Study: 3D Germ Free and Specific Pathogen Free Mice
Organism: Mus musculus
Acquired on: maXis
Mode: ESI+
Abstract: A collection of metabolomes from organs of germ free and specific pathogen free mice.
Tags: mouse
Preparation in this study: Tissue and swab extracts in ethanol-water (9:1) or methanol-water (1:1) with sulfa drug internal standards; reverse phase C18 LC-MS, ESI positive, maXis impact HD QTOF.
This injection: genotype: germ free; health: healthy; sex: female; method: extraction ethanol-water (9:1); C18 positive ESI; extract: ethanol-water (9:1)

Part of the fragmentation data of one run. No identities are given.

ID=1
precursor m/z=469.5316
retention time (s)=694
MZ	rel. int.
287.2710	100.0
105.0017	62.5
469.5355	62.5
289.3082	61.5
363.3351	61.5
408.3483	60.4
178.1415	55.2
344.3383	55.2
439.4196	54.2
117.0577	52.1
422.9398	51.0
176.1225	49.0
225.1110	49.0
273.2381	49.0
268.9335	47.9
284.9422	45.8
427.4029	45.8
149.0316	44.8

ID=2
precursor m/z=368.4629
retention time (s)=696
MZ	rel. int.
324.3625	100.0
85.1118	36.6
184.2269	35.2
106.9616	28.7
80.9584	27.2
146.8904	26.7
81.0765	25.2
120.9788	24.3
250.1496	24.3
175.0514	22.3
226.0320	22.3
222.0033	21.8
335.3071	20.8
323.6559	18.3
348.9372	18.3
337.2429	15.8
229.1810	15.3
237.1429	12.9

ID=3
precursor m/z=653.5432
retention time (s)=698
MZ	rel. int.
264.1212	100.0
265.1253	24.8
544.3680	22.4
192.1364	19.0
282.3128	17.9
236.1316	17.5
546.3722	15.0
523.5849	14.1
429.1072	13.9
225.0768	12.4
262.1132	11.9
190.1225	11.3
163.9982	11.2
165.1242	10.7
266.1439	10.4
332.9129	10.4
280.1248	10.1
161.0555	9.6

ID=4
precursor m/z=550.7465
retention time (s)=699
MZ	rel. int.
550.7470	100.0
149.0931	15.7
315.1255	14.0
90.9989	13.8
136.0362	13.8
368.2918	13.6
495.1051	13.6
408.0429	13.4
547.5522	13.4
231.0431	12.8
176.1060	12.5
319.2859	12.3
87.0654	11.9
140.9869	11.9
224.0290	11.3
107.9937	11.1
184.9253	10.9
313.0889	10.9

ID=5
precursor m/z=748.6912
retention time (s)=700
MZ	rel. int.
748.6920	100.0
666.6655	43.8
688.6608	37.1
745.7040	34.5
744.6908	24.7
689.6676	22.5
690.6714	16.1
577.5622	15.1
709.5485	14.7
359.2727	14.5
438.2046	13.9
461.4909	13.9
619.4791	13.5
235.2222	13.3
305.3204	13.3
463.4105	13.1
572.1759	12.7
491.4256	12.5

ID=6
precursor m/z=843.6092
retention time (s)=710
MZ	rel. int.
843.6058	100.0
672.0443	17.3
226.9563	17.0
368.7931	17.0
258.8185	16.8
484.1573	16.6
489.2840	16.1
394.3358	15.3
568.7510	15.3
200.1212	15.1
217.0854	14.9
573.4492	14.9
203.1497	14.6
225.1041	14.4
494.9417	14.4
248.9933	13.9
342.7794	13.7
572.4119	13.7

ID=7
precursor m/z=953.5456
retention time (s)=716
MZ	rel. int.
563.2290	100.0
619.2950	78.4
675.3572	60.0
564.2321	52.0
731.4215	47.3
732.4120	32.9
729.2877	31.6
620.3041	22.2
472.2442	16.5
619.3452	15.5
785.3594	15.5
180.1062	15.3
711.2740	14.7
730.2993	14.7
785.3752	14.7
564.3376	14.5
217.2059	14.1
164.1088	13.9

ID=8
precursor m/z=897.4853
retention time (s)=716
MZ	rel. int.
563.2313	100.0
620.2865	58.0
619.2947	50.9
675.3542	33.6
564.2244	33.3
415.1748	25.8
677.3739	24.2
767.3392	24.2
729.2953	20.8
565.2335	20.5
676.3674	20.5
261.1713	18.3
163.1119	16.0
215.1717	15.5
99.0856	15.3
206.1459	15.3
101.0982	15.1
258.1671	14.8

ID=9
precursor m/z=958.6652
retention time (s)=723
MZ	rel. int.
958.6629	100.0
956.6460	25.0
659.0103	16.0
407.2103	15.4
304.8958	15.0
540.7284	13.3
335.1715	13.1
287.1877	12.5
349.1324	12.3
537.3547	12.1
233.1717	11.9
370.9924	11.9
930.6378	11.7
203.1334	11.3
206.8988	11.3
490.8431	11.3
598.7145	11.3
200.9519	11.1

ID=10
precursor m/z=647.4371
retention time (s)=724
MZ	rel. int.
608.4229	100.0
609.4282	33.4
647.4341	28.1
645.4893	19.1
282.3204	15.9
218.9204	15.0
610.4247	14.7
280.1535	14.2
322.2088	12.8
284.1738	12.3
116.0097	12.1
343.1374	11.3
165.0959	11.1
315.1931	11.1
116.0953	10.9
486.2867	10.1
526.4937	10.1
158.9630	9.9

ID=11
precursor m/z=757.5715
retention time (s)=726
MZ	rel. int.
757.5723	100.0
755.4718	23.6
515.3802	19.7
226.9526	18.4
297.0969	17.1
326.8016	16.9
577.4681	16.1
200.1487	15.8
206.1380	15.8
645.4536	15.8
117.0994	15.4
157.1251	15.2
533.3737	15.2
184.0763	15.0
189.1232	14.7
482.3255	14.7
325.1400	14.5
208.8898	14.3

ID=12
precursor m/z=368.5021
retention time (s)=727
MZ	rel. int.
324.3961	100.0
109.1219	14.7
161.0397	14.2
176.0970	11.6
311.2218	11.4
327.3051	11.4
119.0900	11.2
149.1698	11.2
149.0751	10.9
229.2772	10.9
86.1177	10.3
123.1550	10.3
183.2248	10.3
145.1305	10.1
77.8895	9.4
77.0007	8.8
144.0022	8.3
325.4052	7.9

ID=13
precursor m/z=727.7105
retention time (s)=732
MZ	rel. int.
685.6576	100.0
727.7062	79.8
686.6705	61.1
87.0769	35.4
474.0861	33.3
227.0273	27.5
184.1352	26.3
99.1154	22.2
206.2163	22.2
345.3279	22.2
214.2152	21.4
378.1494	21.4
448.9988	21.4
186.1750	20.2
82.9779	19.6
503.9754	19.6
687.2312	19.3
132.1441	18.7

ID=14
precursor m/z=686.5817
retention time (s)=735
MZ	rel. int.
686.5844	100.0
299.1182	54.9
277.2394	45.1
285.0226	43.3
187.0301	40.9
269.0453	40.9
133.1175	37.8
521.3256	36.6
596.4052	36.0
389.1199	35.4
131.1044	34.8
173.8140	34.8
200.9936	34.8
221.1616	34.8
102.9178	34.1
177.0448	34.1
683.6039	34.1
157.1550	33.5

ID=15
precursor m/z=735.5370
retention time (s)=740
MZ	rel. int.
735.5350	100.0
184.0891	53.4
733.6465	25.6
423.8148	22.5
157.1410	21.4
393.9448	21.4
431.0400	21.1
555.0146	20.2
533.3633	19.9
376.9988	19.4
299.1968	18.3
205.0016	17.7
271.1176	17.7
163.0112	17.1
296.0417	17.1
692.5861	17.1
403.1200	16.3
404.0945	16.3

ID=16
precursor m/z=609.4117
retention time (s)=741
MZ	rel. int.
609.4128	100.0
385.1737	12.7
151.9794	10.8
221.1445	10.5
60.0124	10.2
432.9899	10.2
202.9982	9.2
82.9451	9.1
231.0012	9.1
261.1469	8.8
357.1454	8.7
441.5194	8.5
176.0672	8.4
564.3373	8.1
406.2924	7.6
566.5685	7.3
289.1323	7.1
589.3727	7.1

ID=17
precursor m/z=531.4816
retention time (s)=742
MZ	rel. int.
531.4808	100.0
90.9809	17.6
130.0932	13.6
368.2945	13.3
462.9974	11.7
462.2919	11.4
208.8937	10.7
221.1403	10.7
216.9170	10.5
107.9678	10.2
282.3144	10.0
513.7769	10.0
135.0035	9.8
314.8619	9.8
199.0272	9.7
337.1109	9.7
217.0810	9.3
249.1517	9.1

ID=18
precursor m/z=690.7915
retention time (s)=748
MZ	rel. int.
690.7990	100.0
577.6118	39.1
258.2720	36.5
578.6149	35.8
577.7121	18.1
207.2199	16.7
159.0321	16.5
285.0474	16.0
244.0466	15.7
275.0789	15.3
198.0112	14.8
467.4542	14.8
239.1545	14.6
115.1262	14.3
307.2113	14.3
463.3793	14.3
80.9824	14.1
580.6405	14.1

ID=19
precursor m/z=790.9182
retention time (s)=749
MZ	rel. int.
790.9147	100.0
709.6855	31.0
217.0151	25.4
711.6914	24.2
787.9488	20.9
164.1880	19.4
786.9048	18.6
235.1439	18.4
91.0159	17.9
487.4737	17.9
87.0873	17.1
133.1397	16.4
157.1868	15.4
343.3588	15.4
344.2399	15.4
491.5428	15.4
731.6424	15.1
548.5474	14.9

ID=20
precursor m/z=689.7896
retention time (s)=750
MZ	rel. int.
689.7911	100.0
577.6238	23.7
371.3283	11.5
256.1519	11.3
578.6136	10.3
687.7270	10.1
279.2369	9.6
206.2512	8.8
465.4377	8.1
206.9828	7.9
369.3119	7.9
179.0840	7.8
465.3597	7.7
203.1505	7.5
686.7247	7.5
123.8798	7.4
205.1903	7.3
372.3788	7.3

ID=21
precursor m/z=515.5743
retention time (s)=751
MZ	rel. int.
515.5770	100.0
469.5539	14.0
163.0713	11.5
177.2050	11.0
277.1805	10.7
371.3164	10.4
382.0594	10.4
221.0560	10.2
512.8932	9.6
513.6049	9.4
473.5529	9.3
171.0476	9.1
192.2347	8.9
499.4335	8.9
319.9210	8.8
429.4467	8.8
287.2641	8.6
280.9870	8.4

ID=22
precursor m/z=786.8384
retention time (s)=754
MZ	rel. int.
786.8409	100.0
124.1278	27.7
784.8192	21.2
87.0773	19.1
331.0760	17.7
108.0074	16.6
243.0264	16.1
281.0488	15.8
783.8161	15.8
357.0785	15.4
233.1579	14.9
649.1821	14.9
784.1273	14.9
201.0216	14.7
309.2646	14.7
707.5645	14.7
226.9850	14.2
244.0099	14.0

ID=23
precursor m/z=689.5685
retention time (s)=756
MZ	rel. int.
689.5696	100.0
577.4290	42.6
216.9488	23.2
579.4527	23.0
241.0992	18.7
290.1648	18.7
466.2960	17.9
580.4578	17.5
687.5211	17.2
297.1610	16.5
685.5176	15.8
357.1864	15.0
578.4424	13.7
262.9550	12.5
465.2924	11.7
277.1747	11.5
353.2950	11.5
445.2637	11.5

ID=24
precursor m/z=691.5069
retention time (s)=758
MZ	rel. int.
691.5062	100.0
689.4885	36.3
579.3818	19.4
689.4407	11.2
580.3710	7.6
465.2430	6.5
577.3644	6.5
467.2549	5.8
585.3767	5.5
502.8799	4.8
579.4568	4.7
631.4489	4.6
630.0959	4.5
636.0678	4.5
385.1879	4.4
90.9780	4.1
577.4679	4.1
191.1142	3.9

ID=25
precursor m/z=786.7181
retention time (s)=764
MZ	rel. int.
786.7161	100.0
784.7131	20.3
124.1116	14.6
99.1059	13.3
260.9965	12.2
674.5726	11.9
203.1667	11.4
118.1109	9.2
377.0284	9.2
342.1267	8.6
139.0303	8.1
276.0719	8.1
774.8029	8.0
522.3917	7.8
184.1061	7.6
722.7448	7.5
197.1200	7.3
249.9802	7.3

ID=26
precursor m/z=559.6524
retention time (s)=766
MZ	rel. int.
559.6500	100.0
216.9699	20.6
218.9752	17.1
295.3037	12.9
515.3692	12.2
144.0164	11.8
87.0677	11.5
114.1178	11.3
196.9110	11.3
473.3196	11.1
111.1471	10.2
515.4437	10.2
296.9836	10.1
249.1158	9.9
358.2224	9.9
431.4184	9.9
449.0372	9.9
118.9962	9.7

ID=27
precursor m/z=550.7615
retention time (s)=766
MZ	rel. int.
550.7650	100.0
216.9792	16.4
517.2891	15.7
195.0046	15.3
357.2334	15.0
517.4248	14.8
372.2608	14.2
483.4075	14.2
177.1490	13.9
108.8784	13.3
322.0211	13.3
317.2830	13.0
509.1417	13.0
286.9525	12.6
176.1079	12.4
507.4608	12.4
303.1930	11.9
313.2483	11.9

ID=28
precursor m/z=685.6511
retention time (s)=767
MZ	rel. int.
685.6510	100.0
683.6608	29.5
197.1418	16.2
241.1495	14.9
683.7442	13.0
315.2693	11.9
282.1604	11.7
169.1030	11.6
169.1257	11.6
206.9599	11.6
343.1293	11.4
121.1069	11.0
519.0010	11.0
165.9809	10.9
227.0234	10.9
205.1220	10.7
247.1044	10.7
577.5605	10.7

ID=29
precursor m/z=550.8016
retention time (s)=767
MZ	rel. int.
550.8004	100.0
270.9199	17.1
145.0402	15.4
547.4395	15.2
227.0249	14.9
219.0009	14.5
225.9506	14.5
462.4862	14.1
105.0210	13.6
148.0486	13.0
370.3147	13.0
488.2761	12.7
196.0835	12.3
399.4339	12.3
204.9882	12.1
415.2429	12.1
541.8207	11.9
233.1921	11.6

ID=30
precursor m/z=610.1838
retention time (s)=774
MZ	rel. int.
355.0702	100.0
239.0952	38.1
356.0696	37.0
299.0624	25.6
221.0854	18.9
285.0106	18.5
149.0455	16.0
357.0689	15.2
489.0557	15.2
222.0765	14.1
167.0566	13.4
286.0381	12.9
373.0841	12.3
287.0015	12.2
418.9934	11.6
281.0547	11.4
344.9771	11.2
240.0956	11.0

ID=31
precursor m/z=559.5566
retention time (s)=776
MZ	rel. int.
559.5612	100.0
216.9374	52.1
158.9710	28.4
557.4033	21.5
107.9783	19.6
256.0715	19.3
504.3262	19.3
331.1342	19.0
388.1629	18.7
515.3570	18.7
120.9968	18.5
485.3999	18.5
219.0736	17.6
332.9563	17.6
548.5876	17.6
156.9548	16.8
536.8156	16.5
191.0502	16.2

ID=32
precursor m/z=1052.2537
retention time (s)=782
MZ	rel. int.
537.6274	100.0
538.6346	30.1
539.6343	12.2
540.6383	5.4
537.7023	3.1

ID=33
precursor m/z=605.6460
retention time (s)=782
MZ	rel. int.
537.6246	100.0
538.6261	40.8
603.6722	23.7
539.6318	20.9
605.6448	8.2
143.0789	8.1
231.1019	7.0
525.0405	7.0
537.6979	6.9
411.1167	6.5
255.2603	6.2
599.3983	6.2
254.0831	6.1
313.2514	6.1
369.3586	6.1
538.7141	6.1
218.1965	6.0
417.4298	5.9

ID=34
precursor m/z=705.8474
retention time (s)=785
MZ	rel. int.
705.8421	100.0
537.6213	66.2
703.8080	42.7
184.1511	32.6
538.6223	27.9
540.6047	23.7
434.4634	20.5
703.8615	18.5
186.2101	15.8
190.2006	15.8
350.3021	15.8
574.6586	15.8
574.5880	15.1
620.7520	14.4
539.6852	13.9
321.2781	13.7
227.0532	13.5
210.2367	13.2

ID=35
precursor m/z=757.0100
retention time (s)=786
MZ	rel. int.
537.6279	100.0
184.1533	82.0
209.1766	50.0
538.6179	50.0
179.0705	48.7
193.9309	48.1
319.3499	44.9
199.0590	44.2
409.4379	41.0
571.7054	39.7
549.5250	39.1
293.2834	38.5
117.1470	36.5
250.2606	36.5
258.2753	35.9
466.4448	35.9
695.7532	35.9
115.1262	34.6

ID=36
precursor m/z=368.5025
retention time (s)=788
MZ	rel. int.
324.3907	100.0
325.3939	54.7
298.1874	21.9
109.1196	20.9
86.1138	19.9
268.3318	18.8
220.1518	17.4
268.1104	16.0
335.8111	16.0
264.9653	15.7
184.1998	14.3
215.1833	13.2
364.4187	12.9
366.7565	10.8
276.2739	10.5
124.8460	8.4
326.3986	8.4
354.6631	8.4

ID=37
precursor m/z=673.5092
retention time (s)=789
MZ	rel. int.
537.5073	100.0
538.5097	71.4
539.5065	14.8
538.5942	10.5
416.3214	7.2
631.5349	6.3
633.1647	6.3
362.2473	6.2
670.5646	6.2
670.0743	5.9
542.4572	5.6
249.1291	5.5
604.5119	5.5
491.8723	5.4
421.3299	5.1
525.4421	5.1
87.0628	4.9
613.5688	4.9

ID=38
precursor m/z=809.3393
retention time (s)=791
MZ	rel. int.
226.9509	100.0
537.3961	24.6
184.0721	24.5
158.9623	19.7
807.5590	14.0
538.3954	12.8
657.9546	10.4
71.9841	7.9
214.1450	7.8
227.9542	7.8
393.2846	7.6
90.9828	7.1
329.6674	6.9
467.9260	6.9
184.8946	6.8
426.1475	6.6
200.9532	6.5
294.9330	6.4

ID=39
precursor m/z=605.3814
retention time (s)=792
MZ	rel. int.
537.3956	100.0
538.3975	34.7
539.4001	19.3
540.3999	12.2
200.9531	8.3
226.9546	8.0
537.4923	7.3
150.9791	7.2
308.8110	7.2
178.1257	6.6
427.2400	6.2
266.8514	6.1
318.3822	5.8
184.8958	5.5
537.1766	5.4
540.2810	5.4
353.9753	5.2
212.0906	5.1

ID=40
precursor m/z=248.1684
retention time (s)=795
MZ	rel. int.
124.0870	100.0
107.0589	22.8
148.1104	13.0
161.0969	12.8
187.1239	12.6
148.0856	11.4
188.1150	11.2
147.0913	10.2
164.1252	9.8
190.1544	9.8
133.0620	8.8
151.1083	8.8
165.1148	8.1
149.0894	7.9
125.0974	7.3
83.0665	5.3
165.1353	4.9
